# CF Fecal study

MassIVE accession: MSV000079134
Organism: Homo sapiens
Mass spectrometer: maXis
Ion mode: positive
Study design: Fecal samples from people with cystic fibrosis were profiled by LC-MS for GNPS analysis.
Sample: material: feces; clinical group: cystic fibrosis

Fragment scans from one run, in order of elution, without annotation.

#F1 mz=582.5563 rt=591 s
582.5554  100; 580.5404  5
566.5528  5; 477.3293  4
456.4575  4; 439.4166  4
398.3713  6; 397.3662  11
382.3645  9; 280.2917  5
185.1708  12; 184.1699  97
173.0194  4; 127.1117  5

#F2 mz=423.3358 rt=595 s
423.3372  29; 407.3015  5
165.0896  5; 161.1061  13
145.0858  7; 144.0806  100

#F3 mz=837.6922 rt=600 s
575.4984  3; 497.3900  4
496.3832  27; 495.3805  84
367.3075  3; 366.3049  22
365.3021  100; 364.2891  4
363.2868  12

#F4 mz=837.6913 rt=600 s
575.5005  3; 498.3892  2
497.3862  11; 496.3841  41
495.3793  100; 491.4126  3
367.3106  5; 366.3033  21
365.3023  84; 364.2890  12
363.2870  39

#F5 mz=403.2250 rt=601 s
403.2257  100; 378.1945  13
360.1904  10; 357.1788  12
355.1802  16; 337.1627  12
331.1888  18; 330.1887  10
329.1900  57; 319.1561  13
261.1062  12; 177.0181  10
164.9823  10; 149.0255  10

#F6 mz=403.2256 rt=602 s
403.2278  100; 357.1710  7
331.1871  11; 330.1927  11
329.1898  38; 327.1721  6
299.1813  7; 271.1151  6
231.0784  15; 217.0664  9
201.0680  7; 189.0341  7
175.0183  14; 134.9689  6

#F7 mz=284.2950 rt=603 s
284.2956  100; 149.1306  3

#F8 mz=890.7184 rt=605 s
496.3824  8; 495.3804  22
473.4020  7; 419.3322  28
418.3285  100; 415.3166  8
415.2786  6; 401.3411  7
397.3490  6; 396.3454  6
207.0996  11; 191.1151  5
177.0911  6; 155.0747  7

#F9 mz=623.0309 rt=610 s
623.0305  100; 558.0162  56
541.0063  14; 540.0025  83
477.9894  45; 475.9962  35
455.9850  44; 415.9745  22
393.9709  35; 373.9663  15
371.9723  15; 345.1782  23
290.0069  16; 274.9376  14

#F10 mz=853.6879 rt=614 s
497.3863  5; 496.3839  30
495.3810  100; 382.2998  7
381.2978  31

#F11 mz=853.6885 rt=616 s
497.3870  6; 496.3835  35
495.3817  100; 382.3006  7
381.2977  35

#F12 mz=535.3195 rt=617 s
521.5093  5; 520.5077  56
502.4961  7; 496.3818  8
495.3788  12; 490.4976  3
474.4013  6; 473.3984  11
282.2780  12; 265.2708  5
264.2689  100; 252.2697  10
207.1009  6; 165.0904  5

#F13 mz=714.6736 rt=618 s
712.5137  11; 712.4061  7
711.5067  6; 711.4193  8
414.2910  5; 306.2801  40
304.2590  4; 282.2705  6
244.1167  7; 243.2890  15
242.2843  100; 155.0691  7
95.0856  7

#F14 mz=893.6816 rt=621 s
497.3854  6; 496.3836  14
495.3801  43; 425.4509  3
423.2993  3; 422.2948  29
421.2939  100; 355.1626  2
345.1359  3; 204.0881  10

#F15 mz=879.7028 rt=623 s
498.3935  3; 497.3846  7
496.3845  33; 495.3804  100
474.4023  3; 473.4008  3
409.3257  4; 408.3154  26
407.3124  76

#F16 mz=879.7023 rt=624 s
498.3822  4; 497.3852  8
496.3820  25; 495.3804  100
473.3936  6; 409.3284  5
408.3149  17; 407.3130  45
406.3010  3; 360.3217  4
252.2698  5; 234.1422  3
204.0827  4; 121.0642  6

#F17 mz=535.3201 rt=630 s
520.5087  52; 502.4905  15
496.3839  34; 495.3811  73
474.4036  32; 473.3966  38
282.2771  18; 264.2679  100
252.2660  11; 208.1079  17
207.1006  84; 166.0928  11
165.0916  33; 149.0945  7

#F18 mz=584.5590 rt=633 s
584.5568  16; 566.5513  10
564.5329  5; 473.4013  5
301.1448  7; 300.1421  24
299.1384  100; 298.3069  7
284.1142  4; 280.3021  4
271.1404  3; 254.1158  5
212.1302  4; 114.0906  4

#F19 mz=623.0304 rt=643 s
623.0323  88; 558.0144  28
540.0063  100; 477.9916  41
475.9937  49; 455.9818  30
415.9702  25; 394.9690  22
393.9748  38; 351.9575  39
331.9470  28; 290.9280  21
274.9305  24; 245.9374  22

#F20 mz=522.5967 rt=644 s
522.5974  100; 270.3092  5

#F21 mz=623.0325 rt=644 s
623.0307  100; 619.5222  16
558.0134  16; 540.0027  66
477.9887  23; 455.9879  26
413.9745  15; 393.9713  28
353.9592  14; 352.9589  14
351.9623  20; 309.9539  15
269.9400  13; 245.9467  14

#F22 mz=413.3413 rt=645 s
413.3409  100; 397.3839  6
395.3286  15; 184.0746  9
175.1134  10; 159.1176  10
157.0998  8; 121.1024  5

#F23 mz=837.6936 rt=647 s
497.3868  4; 496.3828  36
495.3813  100; 366.3061  8
365.3022  24

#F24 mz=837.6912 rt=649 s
497.3850  2; 496.3830  32
495.3810  100; 368.3241  6
367.3183  18; 366.3026  3
365.3017  15

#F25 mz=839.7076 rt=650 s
498.3841  3; 497.3824  7
496.3829  35; 495.3801  100
369.3221  5; 368.3225  11
367.3186  54; 367.2540  2

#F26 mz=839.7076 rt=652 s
837.5695  3; 498.3976  3
497.3846  4; 496.4691  2
496.3824  28; 495.3782  100
369.3185  2; 368.3194  11
367.3184  74; 366.3103  2
365.3040  4; 279.2271  2
165.1618  2

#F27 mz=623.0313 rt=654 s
623.0308  100; 558.0155  33
541.0019  24; 540.0057  95
496.0012  18; 477.9886  36
475.9941  37; 455.9861  37
415.9750  14; 413.9768  23
393.9708  39; 331.9541  28
329.9576  14; 291.9358  20

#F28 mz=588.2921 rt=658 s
588.2906  18; 586.2763  15
585.2648  3; 303.1575  2
302.1574  17; 301.1549  100
300.1419  18; 299.1389  53
289.1511  6; 288.1463  20
287.1338  3; 286.1306  5
273.1583  6; 273.1219  6

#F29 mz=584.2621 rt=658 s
584.2617  18; 302.1560  5
301.1542  31; 300.1410  14
299.1392  100; 297.1230  2
288.1467  11; 287.1341  4
286.1308  20; 273.1231  4
272.1119  3; 271.1461  3
271.1080  6; 211.0863  5

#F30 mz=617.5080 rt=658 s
617.5055  100; 615.4623  15
539.9991  24; 457.9781  11
455.9877  9; 393.9696  11
329.9527  10; 321.2371  8
320.2223  9; 311.2995  11
293.2804  31; 163.0373  13
144.0775  16; 121.1014  15
